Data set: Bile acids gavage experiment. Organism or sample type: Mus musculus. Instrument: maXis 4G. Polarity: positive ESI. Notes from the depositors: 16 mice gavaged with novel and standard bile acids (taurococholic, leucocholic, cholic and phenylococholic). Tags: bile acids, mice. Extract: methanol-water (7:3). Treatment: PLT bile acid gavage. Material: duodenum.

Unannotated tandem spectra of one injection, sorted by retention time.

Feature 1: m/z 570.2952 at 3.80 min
mass	rel. int.
86.1008	24
120.0830	10
129.1059	22
136.0812	10
147.0758	11
159.0923	12
171.1163	12
173.1318	9
183.1521	13
185.1663	21
187.1089	17
199.1823	9
201.1244	12
211.1410	20
212.1027	14
213.1641	10
214.1536	9
215.1413	13
217.1194	11
227.1026	17
227.1779	20
229.1553	100
230.1624	14
242.1468	20
243.1398	19
309.1483	12
316.1818	11
326.1681	9
327.1729	9
328.2197	9
341.2183	39
342.2094	18
342.2361	14
343.2028	37
344.1844	17
553.2916	11

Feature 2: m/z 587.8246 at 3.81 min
mass	rel. int.
86.1027	9
120.0853	7
129.1048	13
132.1073	6
136.0774	7
147.0784	14
147.1145	10
155.0836	6
187.1138	9
187.1451	100
188.1492	6
197.1309	17
200.1411	7
201.0976	8
201.1235	8
202.0828	5
215.1400	42
218.1132	7
226.1201	8
228.1335	18
229.0935	10
229.1158	9
229.1537	17
243.1389	7
244.1314	6
245.1315	7
246.1102	8
260.1958	5
263.1419	13
286.1738	7
344.1787	7
360.1905	15
457.2052	5
458.3024	6
504.3167	11
586.3127	6

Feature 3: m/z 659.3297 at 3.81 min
mass	rel. int.
129.1064	6
136.0743	5
143.1201	6
147.0812	7
187.1114	6
197.1301	6
201.1227	12
215.1406	12
229.1182	16
229.1503	6
230.1217	8
231.0971	5
242.1505	37
243.1366	6
243.1581	4
244.1290	14
245.1287	6
249.1266	4
268.1684	5
272.1605	100
273.1639	20
279.1312	4
342.2008	7
383.2294	10
385.2458	5
389.2164	35
390.2212	6
401.1767	6
419.2260	62
420.2317	11
445.2115	6
471.2386	6
544.2761	15
585.3391	7
642.3588	5
657.3137	5

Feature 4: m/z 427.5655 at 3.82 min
mass	rel. int.
86.1017	23
110.0743	11
115.0881	9
120.0842	100
129.1057	25
130.1089	13
132.0999	8
136.0833	9
143.1224	12
147.1151	11
156.0777	8
157.1351	18
159.0926	17
162.0926	14
180.1007	10
183.1492	9
185.1294	15
197.1302	9
199.1803	28
201.1223	8
203.1411	19
205.0986	12
207.1114	33
215.1389	21
223.1115	21
224.1119	7
226.1562	15
227.1767	41
243.1361	12
244.1291	18
244.1679	23
245.1819	12
277.1171	10
279.1271	8
286.1517	8
414.2380	8

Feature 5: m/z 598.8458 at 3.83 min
mass	rel. int.
86.1018	13
110.0747	4
120.0854	5
143.1216	10
157.1361	58
159.0794	7
185.0966	5
185.1308	43
187.0721	6
187.1443	4
199.1080	6
201.1230	8
215.1399	8
227.1029	4
229.1176	4
229.1545	9
242.1496	100
243.1517	18
244.0935	7
257.1602	4
258.1457	5
275.1674	8
327.1307	13
327.2375	46
328.2386	7
342.1257	12
345.1405	10
355.2329	26
388.2535	7
421.7313	8
422.2370	5
440.2135	5
455.2132	16
501.3333	5
568.2977	7
598.8441	5

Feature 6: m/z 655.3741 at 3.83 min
mass	rel. int.
86.1035	11
120.0827	9
130.0528	16
147.0791	75
173.1333	12
183.1112	8
199.1779	11
200.1393	7
201.1247	14
212.1031	24
215.1394	11
227.1779	9
229.1215	9
229.1556	18
230.1173	8
243.1320	9
260.1577	30
263.1404	10
280.1656	9
296.1962	27
297.1976	17
300.1560	9
314.2044	11
325.1820	25
385.2428	18
386.2414	7
453.2449	9
454.2278	25
471.2553	100
472.2546	23
509.3062	10
513.3030	10
544.2819	8
584.3406	30
585.3356	15
627.3416	7

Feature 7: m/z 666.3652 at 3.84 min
mass	rel. int.
86.1012	26
130.0517	27
147.0783	65
173.1302	30
187.1078	23
201.1242	85
212.1021	31
213.1561	17
215.1390	25
229.1586	18
242.1164	18
243.1350	25
244.1195	19
260.1576	51
263.1423	26
279.1338	31
296.1967	100
313.1896	23
314.2047	38
325.1858	20
327.2081	36
343.1974	57
355.1993	32
385.2415	50
421.1653	18
442.2654	23
456.2749	21
471.2491	67
487.2968	37
493.2336	79
513.2985	34
534.2525	19
570.2368	19
606.3219	23
664.3924	24
666.3738	62

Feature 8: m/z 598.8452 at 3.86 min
mass	rel. int.
86.1027	17
120.0855	8
129.1059	8
136.0770	7
143.1199	11
147.0789	10
157.1362	67
158.1377	7
185.1288	48
186.1303	7
199.1811	7
201.1221	7
211.1437	7
215.1395	8
227.1756	6
229.1531	15
237.1340	6
242.1492	100
243.1519	13
263.1388	6
275.1702	8
310.2101	8
316.1852	8
327.1288	9
327.2375	46
328.2419	10
342.1289	8
345.1435	6
355.2344	16
371.2261	7
388.2555	6
421.7345	13
422.2365	6
455.2130	18
456.2184	6
568.2946	9

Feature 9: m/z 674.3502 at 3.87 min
mass	rel. int.
136.0786	17
147.0776	17
157.1338	10
159.0939	22
169.1380	9
185.1297	12
197.1283	10
213.1632	10
215.1350	17
217.0810	9
227.1017	8
227.1752	13
229.1569	19
230.1549	8
235.1078	8
242.1401	9
243.1333	15
244.1280	19
245.0796	9
247.1214	10
258.1221	11
263.1409	100
264.1364	18
299.1693	14
300.1723	11
313.1826	17
334.1729	10
340.1548	9
341.2154	22
384.2643	22
412.2584	70
413.2543	19
415.2168	12
448.2204	9
672.3422	12
672.3817	15

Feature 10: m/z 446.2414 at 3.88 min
mass	rel. int.
84.0853	26
86.1011	21
110.0762	24
120.0847	22
129.1060	74
130.0691	33
130.0898	37
132.0834	28
136.0784	14
143.1186	30
147.1141	38
155.0846	26
159.0931	92
160.0999	14
166.0628	37
170.0608	17
173.1297	17
183.0782	20
187.0825	14
187.1010	16
201.1238	38
204.1359	91
209.1355	27
214.1181	13
220.1104	23
223.1552	14
237.1348	100
238.1380	18
240.1352	34
251.1497	31
288.1169	13
345.1870	15
350.2189	38
351.2240	20
390.2108	74
391.2135	22

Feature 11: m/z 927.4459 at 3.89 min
mass	rel. int.
187.1057	6
203.1029	5
229.1536	4
244.1292	100
245.1310	20
276.1405	4
296.1243	4
326.2068	14
327.2052	7
340.1547	5
357.2103	6
403.1955	7
456.2542	5
472.2379	4
482.2033	4
530.3026	4
546.2165	5
561.2841	5
613.2214	4
650.2263	4
662.3187	5
677.2377	4
739.3683	5
765.5176	4
788.4264	4
899.8877	4
899.9485	5
908.4354	5
923.0162	24
924.0187	12
924.4196	6
924.4818	6
924.9224	5
925.4167	11
925.5258	4
927.4577	5

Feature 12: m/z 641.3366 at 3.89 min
mass	rel. int.
86.1022	23
120.0836	23
129.1065	28
143.1199	14
147.0850	15
159.0950	19
166.0642	19
171.1137	17
173.0926	16
183.1504	19
185.1668	63
187.1076	14
201.1230	23
211.1490	15
213.1221	14
213.1608	44
215.1408	43
217.1313	22
229.1553	100
231.1133	14
243.1333	34
244.1285	68
244.1615	19
245.1141	51
247.1099	14
249.1280	21
263.1378	18
277.1205	15
284.1938	26
300.1541	17
385.2498	16
413.2412	18
638.3167	18
639.3339	33
639.4038	37
641.3312	27
